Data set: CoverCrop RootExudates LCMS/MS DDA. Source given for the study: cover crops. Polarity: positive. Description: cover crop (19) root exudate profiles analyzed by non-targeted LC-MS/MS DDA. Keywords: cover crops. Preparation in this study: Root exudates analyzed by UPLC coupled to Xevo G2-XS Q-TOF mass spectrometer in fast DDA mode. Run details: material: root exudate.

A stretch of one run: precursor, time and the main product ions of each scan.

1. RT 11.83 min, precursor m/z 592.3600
221.117 29
224.165 23
234.085 21
269.180 32
311.838 21
347.225 42
352.320 31
356.190 21
390.277 29
425.314 39
508.366 37
535.559 44
550.421 21
551.331 100

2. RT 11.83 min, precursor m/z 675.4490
89.064 47
186.126 28
210.156 26
232.165 26
307.296 28
473.300 64
530.351 40
589.208 59
628.388 37
629.113 34
640.377 38
641.354 32
657.559 100
663.978 33

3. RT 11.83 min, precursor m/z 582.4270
133.087 5
159.118 6
165.080 6
249.157 11
268.001 6
283.269 100
284.267 7
433.330 5
441.108 5
482.729 5
536.970 6
542.261 8
555.371 7
582.427 17

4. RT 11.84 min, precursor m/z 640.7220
165.113 40
180.106 79
196.141 57
210.153 98
268.227 44
283.261 64
413.285 75
467.273 65
478.488 52
484.312 43
508.413 48
607.893 49
612.353 46
622.607 100

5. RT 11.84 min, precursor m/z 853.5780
100.112 89
134.093 100
175.140 73
418.681 73
479.261 81
558.245 65
614.515 73
671.432 59
723.287 68
736.271 68
750.784 68
792.745 73
823.615 65
824.058 62

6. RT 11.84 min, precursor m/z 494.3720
100.109 4
101.028 6
119.057 4
133.083 5
137.108 7
149.091 4
196.136 10
199.094 5
266.197 6
283.264 100
284.269 6
392.395 5
453.327 11
454.352 10

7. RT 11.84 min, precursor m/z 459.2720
173.998 37
237.172 41
243.187 100
263.202 31
333.159 63
355.334 77
359.268 33
372.331 64
393.228 58
413.264 45
419.142 47
419.183 36
419.220 31
424.363 51

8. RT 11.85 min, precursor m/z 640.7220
85.099 22
109.105 25
163.982 37
210.148 53
210.158 55
268.237 29
284.197 41
297.282 26
343.325 39
414.293 100
442.352 46
508.405 88
622.566 52
638.379 36

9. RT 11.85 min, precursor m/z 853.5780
121.069 43
153.098 11
186.133 12
210.086 14
343.212 11
431.170 16
439.197 12
458.289 12
632.364 20
716.366 12
717.373 12
790.505 11
837.491 11
853.573 100

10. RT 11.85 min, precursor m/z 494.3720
69.075 4
114.047 3
114.055 12
143.141 3
183.056 3
196.135 4
214.133 3
244.176 3
283.265 100
284.269 8
296.179 3
338.064 3
447.280 4
453.302 3

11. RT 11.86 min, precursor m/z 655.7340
237.190 45
270.257 100
301.138 60
424.316 56
434.280 69
443.901 47
462.194 55
502.275 53
529.450 78
533.063 51
610.412 80
626.428 53
634.394 47
638.384 64

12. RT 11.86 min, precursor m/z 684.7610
126.035 100
193.091 63
210.264 88
299.120 70
398.212 58
407.312 73
430.020 90
453.277 78
501.140 63
503.903 73
515.180 60
562.858 63
564.503 75
571.313 65

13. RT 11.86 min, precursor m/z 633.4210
98.102 28
203.139 29
227.129 25
244.049 29
295.199 42
430.421 24
464.192 34
472.284 24
576.384 26
588.340 36
593.312 26
593.544 34
594.333 25
633.430 100

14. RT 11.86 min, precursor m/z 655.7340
103.082 7
133.087 7
149.023 6
175.145 7
381.236 7
406.343 6
419.306 6
442.322 5
523.429 4
558.041 5
566.488 4
585.207 5
603.891 4
655.744 100

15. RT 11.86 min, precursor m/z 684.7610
101.055 8
213.009 11
253.135 9
279.239 23
297.148 12
313.285 9
313.341 9
440.357 12
467.449 13
644.361 8
649.920 8
667.078 15
671.389 13
684.771 100

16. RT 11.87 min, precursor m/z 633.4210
99.082 72
149.099 98
257.104 61
258.189 52
269.959 100
317.191 57
343.127 57
410.151 52
441.315 59
467.233 52
498.369 54
504.386 59
587.334 52
592.351 76

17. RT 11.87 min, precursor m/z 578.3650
178.181 51
223.075 33
267.050 35
301.075 36
347.242 38
369.181 41
479.306 37
489.266 40
497.061 38
516.457 79
533.359 44
533.373 37
537.297 100
538.258 45

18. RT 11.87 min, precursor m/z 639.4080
111.039 8
210.149 20
283.270 100
350.227 11
384.199 10
460.292 11
518.826 9
526.312 9
571.344 9
592.292 12
603.378 10
616.819 9
622.467 11
639.405 41

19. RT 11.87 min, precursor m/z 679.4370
116.077 51
140.072 43
145.083 43
203.163 100
261.173 47
424.267 49
441.300 61
453.320 69
481.207 78
506.209 49
533.452 65
581.326 57
603.361 47
616.373 47

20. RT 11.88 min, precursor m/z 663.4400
185.084 17
204.158 17
215.146 22
223.163 19
467.026 23
482.669 45
523.461 44
581.909 20
601.395 20
606.402 17
623.321 28
635.391 23
639.427 18
663.444 100

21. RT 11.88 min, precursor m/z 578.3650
105.033 25
141.133 21
222.085 24
240.254 54
291.165 35
301.075 32
311.171 52
360.235 81
393.039 24
416.040 22
454.300 24
493.135 23
536.999 30
578.370 100

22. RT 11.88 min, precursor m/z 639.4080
115.074 3
123.085 4
248.137 4
255.230 7
271.151 4
283.265 100
311.298 4
371.202 4
379.249 4
410.263 3
508.398 3
593.906 6
599.321 3
639.413 4

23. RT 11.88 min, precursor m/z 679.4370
89.066 81
111.113 56
133.083 58
175.136 100
221.088 54
256.183 77
277.255 60
317.091 60
393.859 92
521.304 56
535.064 73
554.865 65
635.466 85
667.609 62

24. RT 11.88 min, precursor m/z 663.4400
83.090 13
114.057 12
164.922 14
309.338 13
392.239 20
454.259 18
456.360 12
500.446 18
508.598 11
523.479 100
544.190 11
545.928 32
642.078 17
651.939 16

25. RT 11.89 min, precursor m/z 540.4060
110.099 7
111.104 7
138.091 100
139.097 8
156.098 8
156.107 16
238.181 98
239.180 14
256.193 9
285.241 16
312.216 10
522.414 27
522.440 9
523.411 7

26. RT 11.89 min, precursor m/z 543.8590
117.084 53
159.079 55
169.004 61
176.144 53
301.135 65
328.306 61
376.146 59
389.263 59
390.260 98
403.231 57
447.313 94
462.371 100
463.216 69
502.991 53

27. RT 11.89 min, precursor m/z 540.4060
138.091 100
138.100 36
156.102 21
156.110 8
238.182 94
239.184 16
256.189 7
256.200 12
285.241 14
285.252 10
312.214 17
312.226 20
522.415 16
523.437 11

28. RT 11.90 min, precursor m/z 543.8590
183.118 100
233.072 66
233.082 45
257.138 50
283.069 55
320.201 62
331.218 42
333.185 80
389.252 61
405.261 51
436.263 49
463.210 96
494.277 53
498.241 49

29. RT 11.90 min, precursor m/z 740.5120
164.010 10
251.161 5
487.154 6
525.691 5
577.365 5
577.527 11
578.529 5
598.499 5
599.511 25
599.529 9
697.479 32
698.472 11
726.455 4
740.523 100

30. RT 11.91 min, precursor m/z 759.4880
89.065 6
133.085 6
143.079 3
250.159 6
365.212 5
381.766 4
385.249 3
403.120 3
431.200 4
594.765 3
615.285 3
619.534 3
667.331 3
759.489 100

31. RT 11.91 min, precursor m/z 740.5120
120.965 8
164.010 25
268.159 5
382.273 4
577.517 4
599.506 39
600.509 20
683.457 4
697.456 7
697.498 10
698.495 12
718.782 4
720.503 4
740.518 100

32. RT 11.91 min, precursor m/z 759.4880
309.163 35
329.124 29
338.195 21
372.168 54
428.779 27
480.358 33
484.216 27
491.496 21
531.124 26
619.479 26
678.995 23
731.411 100
741.516 30
742.499 27

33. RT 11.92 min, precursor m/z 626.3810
151.116 45
411.126 40
413.287 92
446.293 68
448.296 53
481.364 40
512.137 48
516.425 42
540.950 63
546.319 40
578.362 40
586.573 60
591.361 100
592.711 45

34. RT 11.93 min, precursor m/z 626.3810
147.101 61
196.138 48
300.181 72
307.191 62
353.246 54
378.968 72
413.298 100
413.373 53
509.673 51
562.414 59
567.017 74
585.350 74
598.488 79
612.087 62

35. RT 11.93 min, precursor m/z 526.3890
100.076 9
111.049 18
128.066 10
128.073 29
133.086 13
210.147 100
210.160 45
211.154 28
284.189 10
299.261 45
313.100 10
508.392 15
508.417 20
509.391 10

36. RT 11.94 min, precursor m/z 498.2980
232.142 6
311.232 8
326.222 6
350.305 6
352.240 15
353.254 16
355.226 21
355.245 10
356.235 6
370.250 100
371.251 9
396.302 8
457.296 70
458.294 18

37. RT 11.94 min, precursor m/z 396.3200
79.059 10
81.076 10
100.066 11
100.079 26
111.043 27
111.050 26
128.071 100
182.152 76
183.161 17
192.141 11
210.147 79
210.158 99
211.150 10
243.150 10

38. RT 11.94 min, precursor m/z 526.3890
111.043 11
128.071 30
133.084 8
182.157 16
210.150 100
211.153 19
284.188 14
299.251 10
299.264 13
300.264 8
508.386 13
508.413 36
509.407 10
526.387 10

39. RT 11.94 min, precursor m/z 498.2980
109.068 9
138.111 7
352.241 11
353.248 11
355.229 35
356.236 11
370.253 100
371.251 10
371.265 9
452.333 16
457.292 72
457.313 23
458.282 15
458.304 8

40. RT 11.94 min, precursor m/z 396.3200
82.075 8
100.074 19
100.082 11
101.060 13
110.062 7
111.046 79
123.114 10
128.070 65
182.154 56
182.162 19
193.089 9
210.150 100
211.153 17
237.071 7

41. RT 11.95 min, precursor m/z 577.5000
71.083 43
91.060 66
95.086 56
96.097 38
112.109 36
121.102 54
123.116 40
157.136 34
181.089 41
191.195 38
239.091 33
239.242 100
430.121 31
493.354 29

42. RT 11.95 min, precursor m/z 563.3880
123.121 27
125.119 22
153.126 19
233.230 48
251.239 31
323.328 21
378.273 28
393.465 19
440.802 20
441.798 36
465.293 21
523.367 50
528.178 100
546.477 35

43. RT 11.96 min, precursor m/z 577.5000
81.072 49
95.086 72
105.038 78
148.088 74
149.139 100
186.910 43
206.091 40
281.056 44
282.290 54
295.240 59
382.893 40
431.297 43
531.362 48
569.794 78

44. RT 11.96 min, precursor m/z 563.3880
70.069 79
109.099 51
113.130 39
135.118 39
147.110 34
239.235 48
264.152 100
360.293 40
376.397 35
432.276 32
439.807 46
441.786 43
441.801 45
441.826 83

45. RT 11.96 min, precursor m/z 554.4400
71.088 13
85.100 11
89.057 52
89.068 39
133.088 100
177.110 16
195.120 14
299.307 23
343.316 15
377.222 11
513.316 15
514.310 22
537.427 13
554.433 81

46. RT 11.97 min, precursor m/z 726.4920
140.079 9
164.012 48
314.102 9
365.212 9
396.226 16
459.300 14
534.981 13
561.238 9
585.482 16
586.491 17
670.964 15
683.477 12
704.456 32
726.496 100

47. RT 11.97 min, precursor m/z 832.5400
133.082 39
175.138 36
221.095 88
281.050 100
291.217 32
346.718 35
355.075 77
356.083 87
400.976 54
503.131 61
547.332 57
671.468 71
758.374 35
775.506 70

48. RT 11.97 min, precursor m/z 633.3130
152.109 9
194.121 11
250.179 8
306.140 6
358.179 7
390.138 7
440.184 12
452.800 10
501.606 7
534.346 7
547.329 8
551.396 7
554.375 7
633.317 100

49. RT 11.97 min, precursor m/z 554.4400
57.071 13
71.089 10
89.061 46
89.070 13
111.120 10
117.096 13
133.086 100
177.113 11
224.181 14
255.268 11
299.296 16
327.202 32
405.227 16
516.399 24

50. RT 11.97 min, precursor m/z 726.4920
164.009 37
396.806 27
444.319 25
527.976 20
563.517 21
586.485 21
586.496 53
606.816 32
617.811 20
651.305 21
669.433 22
683.465 93
684.467 40
726.489 100

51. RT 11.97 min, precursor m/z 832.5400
173.156 6
281.052 6
355.072 32
430.087 7
461.254 8
501.025 8
671.455 8
672.452 8
715.404 12
748.487 7
749.518 7
815.232 10
816.237 7
832.542 100

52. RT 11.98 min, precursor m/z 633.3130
107.018 98
205.150 65
213.122 76
220.133 63
285.059 47
291.206 57
392.125 65
429.284 49
430.278 67
451.529 67
496.404 100
596.836 65
611.723 73
615.534 55

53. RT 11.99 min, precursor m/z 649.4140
188.101 29
210.145 30
257.191 29
343.346 30
484.401 32
494.490 30
499.775 31
505.342 30
530.125 29
614.388 35
619.782 40
619.836 30
626.397 36
626.731 100

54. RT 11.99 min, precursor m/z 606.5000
81.073 100
115.076 52
166.970 46
197.124 45
250.105 50
273.081 46
278.218 50
292.937 59
308.932 57
387.237 82
422.321 48
476.177 46
477.397 70
588.363 71

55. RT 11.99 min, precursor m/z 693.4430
157.126 36
285.082 30
378.297 28
421.291 35
439.285 32
551.495 35
552.505 100
595.485 32
625.042 23
626.943 24
652.209 37
656.928 54
674.765 35
675.487 53

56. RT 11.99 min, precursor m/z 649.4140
99.074 58
191.000 100
371.255 72
375.213 74
424.150 60
428.517 58
481.133 68
505.354 74
546.188 60
575.361 62
582.362 70
582.383 70
605.181 68
613.365 84

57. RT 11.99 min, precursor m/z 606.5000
101.098 70
152.137 68
157.126 85
176.137 63
234.154 63
238.186 82
260.133 60
263.133 65
307.105 78
406.251 70
478.262 95
494.724 100
576.173 63
606.500 88

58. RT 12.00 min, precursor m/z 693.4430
155.122 3
227.129 3
239.137 3
255.842 4
291.077 5
350.151 4
421.272 3
466.349 3
518.314 3
534.999 4
548.443 3
611.444 3
644.522 6
693.447 100

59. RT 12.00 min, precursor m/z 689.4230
131.048 6
133.092 10
186.123 8
214.195 10
215.159 15
261.223 12
326.196 6
549.484 100
549.513 29
591.496 5
603.368 8
630.029 7
649.422 7
666.392 14

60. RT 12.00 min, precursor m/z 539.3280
133.089 100
203.168 45
224.163 41
248.210 34
256.269 77
272.200 42
345.145 65
346.204 38
357.661 59
494.435 33
502.387 34
516.355 31
516.846 65
523.101 71

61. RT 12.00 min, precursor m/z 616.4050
103.080 100
117.089 55
117.103 41
147.099 33
178.129 43
246.118 37
265.107 37
265.235 49
300.146 42
415.336 45
510.203 31
513.354 36
518.435 51
582.076 35

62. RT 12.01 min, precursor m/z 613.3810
177.120 55
189.116 55
196.180 47
197.107 63
253.132 59
325.230 61
403.101 47
414.294 80
415.249 90
474.316 82
503.235 51
545.644 49
560.364 100
595.412 59

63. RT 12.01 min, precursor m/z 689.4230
101.101 4
180.109 6
201.135 8
284.161 4
420.286 8
479.894 6
530.400 6
549.485 42
549.507 30
646.405 4
656.451 7
661.407 5
672.489 5
689.432 100

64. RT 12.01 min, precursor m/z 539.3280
103.077 27
220.972 29
233.167 27
241.106 27
311.316 51
359.242 26
381.174 27
386.705 100
416.274 22
422.263 23
477.377 25
496.355 23
498.429 25
499.344 25

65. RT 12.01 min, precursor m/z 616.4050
81.033 45
131.072 45
131.079 100
289.202 76
429.325 43
444.293 47
470.368 57
531.305 47
536.045 76
536.262 82
558.393 90
562.360 59
580.376 94
589.964 47

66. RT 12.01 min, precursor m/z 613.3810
124.080 43
205.094 42
208.892 85
283.219 60
309.146 58
328.179 38
375.200 40
395.289 53
440.278 57
443.254 50
515.384 100
583.397 55
591.395 87
596.485 60

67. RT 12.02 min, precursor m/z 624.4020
110.103 41
180.145 38
251.173 49
266.179 54
341.287 38
443.306 40
452.283 38
486.404 33
487.270 33
510.328 32
583.323 48
584.351 35
588.426 83
589.449 100

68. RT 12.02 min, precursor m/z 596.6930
94.029 31
101.059 53
149.099 31
175.129 32
325.245 34
338.313 52
411.237 32
416.326 49
439.212 61
443.263 100
446.541 34
477.391 57
560.396 43
580.362 36

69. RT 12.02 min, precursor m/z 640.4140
128.070 14
183.117 16
210.149 18
210.161 30
284.265 23
313.269 11
383.169 12
384.207 26
413.284 21
427.308 13
439.325 15
487.325 26
623.325 18
640.406 100

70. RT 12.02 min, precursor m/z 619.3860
131.076 34
144.074 46
151.128 100
254.146 55
378.261 41
466.252 29
522.754 31
523.320 58
545.371 34
563.397 29
583.394 34
583.875 45
597.394 32
600.363 34

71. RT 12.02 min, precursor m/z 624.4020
139.904 66
285.017 64
352.213 53
397.215 49
400.275 49
415.040 62
425.259 49
478.334 77
489.325 62
492.346 100
497.323 70
515.364 53
583.355 92
606.399 74

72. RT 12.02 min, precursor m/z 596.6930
107.970 90
121.066 70
133.085 100
198.805 90
250.182 85
293.105 80
401.988 60
407.252 60
515.120 65
534.299 60
552.180 65
557.281 100
557.552 62
572.577 95

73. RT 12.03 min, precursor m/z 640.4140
210.147 100
241.198 15
313.285 18
341.251 24
413.287 39
413.302 19
414.298 20
441.321 23
485.237 19
523.413 16
566.876 17
577.406 18
606.420 17
640.409 72

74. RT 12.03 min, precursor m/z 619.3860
226.955 37
257.191 28
267.271 28
314.277 36
461.319 29
468.236 33
475.054 100
492.288 29
502.213 33
506.297 31
561.447 31
583.398 34
583.890 70
597.394 73

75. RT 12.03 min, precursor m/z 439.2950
135.116 9
177.091 26
200.206 15
233.154 100
234.151 15
327.185 9
383.238 23
383.258 53
383.276 26
384.267 25
398.259 8
399.285 17
421.236 10
439.289 14

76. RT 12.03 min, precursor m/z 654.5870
196.141 76
197.133 22
210.152 39
283.257 65
283.266 100
297.280 70
299.272 39
311.292 36
349.260 20
353.252 20
435.717 27
455.348 32
595.326 27
609.448 50

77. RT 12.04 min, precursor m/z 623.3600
131.079 6
173.102 4
239.012 6
283.265 7
297.285 5
313.294 5
339.115 5
417.196 7
477.313 9
583.315 5
603.033 4
604.212 10
604.881 4
623.368 100

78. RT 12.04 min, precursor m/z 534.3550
175.152 15
214.097 16
222.108 92
222.116 100
250.149 39
281.134 32
343.160 16
406.866 16
430.954 28
431.316 20
494.293 25
499.040 16
517.319 45
518.194 19

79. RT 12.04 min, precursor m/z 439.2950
147.116 7
173.053 14
177.091 21
208.176 10
233.149 70
233.162 100
234.159 11
327.199 13
383.258 65
384.259 73
385.336 6
392.140 8
398.267 9
399.280 8

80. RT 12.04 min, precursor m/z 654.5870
224.158 15
283.253 24
283.267 98
284.265 22
297.283 100
298.289 39
305.148 16
381.343 16
398.215 26
427.303 26
471.343 27
522.409 16
549.340 26
597.177 16

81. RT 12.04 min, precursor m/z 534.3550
139.105 9
168.067 19
192.186 6
222.109 100
223.123 15
228.084 7
250.147 8
251.154 7
265.051 8
449.217 12
486.044 7
488.330 6
492.267 9
517.561 12

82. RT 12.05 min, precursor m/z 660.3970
136.087 17
162.091 13
224.162 22
229.136 12
299.263 11
433.372 13
483.381 15
524.225 15
572.392 15
621.304 14
626.371 13
628.427 12
639.395 12
660.401 100

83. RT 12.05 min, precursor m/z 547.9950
170.070 54
184.215 60
236.124 79
306.236 87
316.120 62
464.192 69
473.186 63
487.434 83
494.268 77
502.367 71
507.295 63
507.334 100
513.361 71
529.662 100

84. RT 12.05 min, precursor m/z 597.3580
159.116 42
225.104 53
241.035 79
305.066 41
313.172 52
317.172 68
329.170 41
355.121 42
417.226 100
420.075 53
434.474 56
561.406 44
568.653 47
580.539 42

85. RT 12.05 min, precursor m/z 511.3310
89.067 32
172.121 19
182.120 40
187.138 20
204.918 21
256.168 24
265.119 20
307.222 51
307.233 46
313.279 100
449.322 23
471.341 19
494.358 17
511.333 18

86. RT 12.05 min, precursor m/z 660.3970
145.085 44
158.088 44
251.230 83
256.105 54
288.171 43
353.364 44
369.186 54
410.185 44
461.340 49
513.102 100
565.591 65
587.362 60
601.407 68
621.433 56

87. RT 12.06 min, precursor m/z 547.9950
150.979 21
188.101 42
194.086 27
221.131 33
228.144 22
236.125 100
293.160 30
404.698 28
429.677 25
431.393 23
445.247 31
502.339 37
503.413 29
508.318 22

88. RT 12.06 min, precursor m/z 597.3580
152.111 54
193.149 55
199.109 43
309.159 43
327.258 70
412.258 42
443.003 41
454.264 84
465.441 100
516.398 59
516.960 91
574.037 64
579.411 64
579.531 42

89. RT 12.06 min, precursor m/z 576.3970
97.069 54
109.106 46
139.152 66
239.236 51
244.850 48
270.211 57
293.190 75
299.258 54
319.218 75
343.138 49
429.299 48
558.016 62
558.673 100
574.729 49

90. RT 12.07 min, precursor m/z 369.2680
123.042 59
140.106 58
143.089 42
161.135 65
162.064 41
193.078 41
214.106 100
234.209 52
240.106 65
270.222 43
281.121 75
328.359 48
335.156 51
352.235 80

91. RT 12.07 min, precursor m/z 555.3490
89.061 46
133.088 54
138.090 100
156.100 43
283.282 48
409.333 34
427.324 35
447.828 55
471.343 66
514.354 55
520.378 40
531.348 36
537.364 45
553.335 46
